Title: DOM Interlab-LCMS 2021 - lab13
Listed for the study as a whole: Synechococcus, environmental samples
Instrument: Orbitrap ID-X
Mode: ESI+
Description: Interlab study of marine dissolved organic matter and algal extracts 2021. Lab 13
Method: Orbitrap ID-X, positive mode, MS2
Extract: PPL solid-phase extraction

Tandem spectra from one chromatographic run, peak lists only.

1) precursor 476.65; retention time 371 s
strong (>30%): 277.25 381.50 409.52 423.55 423.58 441.58 441.61 476.67 476.70 476.74

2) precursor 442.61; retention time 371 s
strong (>30%): 347.46 361.49 375.48 379.51 393.51 407.54 407.57 425.57 425.60 442.61

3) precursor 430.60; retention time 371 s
strong (>30%): 335.44 349.47 363.47 367.50 377.50 381.50 395.53 395.56 413.55 430.65

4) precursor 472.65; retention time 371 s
strong (>30%): 359.47 377.50 391.53 405.52 419.55 419.59 423.55 437.58 437.61 455.61

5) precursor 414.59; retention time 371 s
strong (>30%): 301.41 319.43 333.46 347.46 351.49 361.49 365.49 379.51 397.54 414.59

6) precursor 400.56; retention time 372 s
strong (>30%): 86.18 176.27 199.38 289.39 307.42 335.44 349.47 353.47 367.50 385.53

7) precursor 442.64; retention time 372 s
strong (>30%): 347.46 361.49 375.48 379.52 389.55 393.51 407.54 407.57 425.57 425.60

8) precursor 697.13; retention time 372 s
strong (>30%): 89.15 133.22 680.09 697.13
medium (5-30%): 87.13 131.20 134.22 177.29 221.36 681.09

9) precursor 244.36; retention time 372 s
strong (>30%): 184.28 212.30
medium (5-30%): 124.20 152.22 156.26

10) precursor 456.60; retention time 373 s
strong (>30%): 343.46 361.49 389.51 403.54 407.54 421.57 439.60 456.65
medium (5-30%): 375.52 393.54

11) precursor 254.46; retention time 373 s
strong (>30%): 254.46
medium (5-30%): 84.16 111.15 167.27 195.29 198.28 236.36 237.35 254.39
weak (<5%): 254.35

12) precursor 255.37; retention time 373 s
strong (>30%): 111.15 167.27 195.29 255.46
medium (5-30%): 107.19 135.21 149.24 177.27 181.27 255.47

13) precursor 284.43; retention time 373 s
strong (>30%): 95.18 111.15 147.23 161.26 165.25 175.25 189.28 193.28 207.31 235.33

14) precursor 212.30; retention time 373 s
strong (>30%): 124.20 156.26 184.28 212.30
medium (5-30%): 81.15 96.18 109.17 152.22 173.54 212.34

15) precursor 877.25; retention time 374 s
strong (>30%): 173.54
medium (5-30%): 144.21 182.26 269.38 481.61 801.14 828.15 829.16 860.21 861.21

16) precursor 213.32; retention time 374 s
strong (>30%): 79.13 97.16 107.19 125.18 135.21 153.21 153.24 177.27 195.29 213.41

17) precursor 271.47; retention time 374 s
strong (>30%): 111.15 167.27 255.38 271.47
medium (5-30%): 109.17 139.25 179.25 193.28 209.32 211.31

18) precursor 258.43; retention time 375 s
strong (>30%): 86.18 184.32 258.44
medium (5-30%): 88.13 146.26 166.29 173.54 198.35 226.33 258.40

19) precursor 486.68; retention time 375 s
strong (>30%): 173.54 373.50 391.53 419.55 433.58 437.58 451.61 452.61 469.64 486.71

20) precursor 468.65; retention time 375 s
strong (>30%): 401.52 405.56 415.55 419.55 433.58 433.62 451.61 468.65 468.69 468.72

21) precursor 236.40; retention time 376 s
strong (>30%): 204.34 236.40
medium (5-30%): 93.15 106.17 120.20 176.32 191.32 236.33
weak (<5%): 236.36 236.44

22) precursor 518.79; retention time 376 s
strong (>30%): 103.14 117.17
medium (5-30%): 161.24 173.54 423.55 451.57 465.60 483.63 518.73 518.79

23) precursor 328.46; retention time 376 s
strong (>30%): 167.24 207.31 217.30 235.33 253.36 263.35 267.39 281.38 295.41 313.44

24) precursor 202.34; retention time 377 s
strong (>30%): 107.19 149.24 167.27
medium (5-30%): 79.13 93.16 105.17 121.22 125.22 131.22 185.30

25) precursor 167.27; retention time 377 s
strong (>30%): 79.13 81.15 95.14 109.17 123.20 127.20 137.20
medium (5-30%): 67.12 95.18 99.14

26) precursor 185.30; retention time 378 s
strong (>30%): 107.19 149.24 167.27
medium (5-30%): 79.13 81.15 93.16 109.17 121.22 125.22 131.22

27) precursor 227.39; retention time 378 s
strong (>30%): 71.12 109.21 123.20 125.22 127.24 151.26 209.36
medium (5-30%): 69.10 107.19 191.33

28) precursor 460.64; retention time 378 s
strong (>30%): 349.47 367.50 377.50 381.53 395.53 409.55 427.58 431.57 431.61 445.60

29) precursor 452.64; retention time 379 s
strong (>30%): 417.57 421.58 435.60 452.64 452.68 452.71
medium (5-30%): 403.54 435.56 436.60 452.60

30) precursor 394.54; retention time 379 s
strong (>30%): 312.53 376.59 394.54 394.61 394.65
medium (5-30%): 331.42 363.48 363.52 377.54 394.58

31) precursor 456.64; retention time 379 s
strong (>30%): 343.46 361.49 389.51 393.54 403.54 407.54 421.57 421.60 439.60 456.64

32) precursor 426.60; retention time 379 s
strong (>30%): 315.44 333.46 347.49 361.49 375.52 379.52 393.51 393.54 411.54 411.57

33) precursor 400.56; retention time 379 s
strong (>30%): 305.40 333.43 337.46 347.49 351.46 365.49 365.52 383.51 400.59 400.65

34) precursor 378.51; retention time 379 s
strong (>30%): 158.22 378.51
medium (5-30%): 220.29 330.40 346.45 348.43 378.57 378.60 378.64
weak (<5%): 360.48

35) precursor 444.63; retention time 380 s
strong (>30%): 331.45 349.47 363.50 377.50 381.53 391.53 395.53 409.55 427.58 444.68

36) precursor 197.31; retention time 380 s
strong (>30%): 107.19 133.23 135.25 161.26 179.28 197.31
medium (5-30%): 91.14 93.16 105.17 137.23

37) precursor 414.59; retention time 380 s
strong (>30%): 303.42 321.42 335.44 349.44 349.47 353.47 363.50 367.47 381.50 381.53

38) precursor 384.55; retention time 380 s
strong (>30%): 273.38 291.41 305.44 319.43 333.46 337.46 351.46 351.49 369.49 369.52

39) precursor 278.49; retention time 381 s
strong (>30%): 121.22 278.49
medium (5-30%): 107.19 124.24 149.24 219.27 219.32 278.41 278.45 278.46

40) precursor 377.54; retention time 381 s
strong (>30%): 158.22 377.54 377.58 377.62
medium (5-30%): 220.29 330.40 345.49 346.45 348.43 377.51

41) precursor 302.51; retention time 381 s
strong (>30%): 302.37 302.51
medium (5-30%): 214.37 229.41 287.34
weak (<5%): 259.31 286.33 288.34 302.48

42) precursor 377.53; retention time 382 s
strong (>30%): 158.22 377.54 377.58 377.62
medium (5-30%): 220.29 317.46 345.49 346.47 360.50 377.50

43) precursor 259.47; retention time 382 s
strong (>30%): 60.12 114.18 114.24 168.31 200.36 210.37 259.47
medium (5-30%): 55.07 86.18 259.40

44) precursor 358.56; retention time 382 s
strong (>30%): 148.26 358.56
medium (5-30%): 263.35 281.38 309.40 323.43 323.47 341.46 358.59 358.61

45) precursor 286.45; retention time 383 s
strong (>30%): 165.25 251.38 269.41 286.46 286.50
medium (5-30%): 99.19 123.20 125.18 187.30 209.29

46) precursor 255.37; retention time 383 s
strong (>30%): 115.24 255.46
medium (5-30%): 95.18 123.20 163.24 177.27 181.27 195.29 223.32 255.38

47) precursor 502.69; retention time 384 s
strong (>30%): 389.51 407.54 435.56 449.59 449.63 453.59 467.62 467.66 468.62 485.65

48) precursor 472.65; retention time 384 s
strong (>30%): 347.46 361.49 365.49 379.51 389.51 407.54 421.57 425.56 439.56 439.60

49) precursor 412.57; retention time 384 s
strong (>30%): 317.42 335.44 349.47 363.47 377.50 377.53 380.51 395.53 395.56 412.57

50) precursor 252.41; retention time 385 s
strong (>30%): 220.35 252.41
medium (5-30%): 109.16 192.29 192.33 193.28 252.37 252.45
weak (<5%): 136.21 220.32

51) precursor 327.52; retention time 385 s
strong (>30%): 309.49 327.52
medium (5-30%): 97.11 111.14 141.18 145.24 173.23 241.36 249.41 277.44

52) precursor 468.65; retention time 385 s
strong (>30%): 357.49 375.52 403.54 417.57 421.57 435.56 435.60 436.60 453.59 453.63

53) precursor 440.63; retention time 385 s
strong (>30%): 327.45 345.48 387.53 391.53 405.52 405.56 423.55 423.59 440.63 440.66

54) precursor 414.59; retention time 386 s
strong (>30%): 303.42 321.42 349.47 363.50 367.47 367.50 381.50 381.53 399.52 399.56

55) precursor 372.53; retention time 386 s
strong (>30%): 337.46 355.49 372.59
medium (5-30%): 217.30 277.38 295.41 305.40 309.44 323.43 372.61

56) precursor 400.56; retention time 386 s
strong (>30%): 117.17 400.65
medium (5-30%): 161.24 305.40 323.43 351.46 365.49 365.52 383.51 400.61

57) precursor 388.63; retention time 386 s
strong (>30%): 388.63
medium (5-30%): 72.15 116.19 215.35 243.38 293.39 339.44 353.47 371.50 388.60

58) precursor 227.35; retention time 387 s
strong (>30%): 91.14 109.17 113.17 149.24 163.27 191.30 209.32
medium (5-30%): 95.14 99.14 145.24

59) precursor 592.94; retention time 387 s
strong (>30%): 89.15 117.17
medium (5-30%): 87.13 133.22 161.24 173.54 177.29 575.90 592.80 592.94

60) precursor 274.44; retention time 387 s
strong (>30%): 101.16 111.15 111.19 113.17 193.31 211.34 221.34 239.36
medium (5-30%): 175.29 257.39
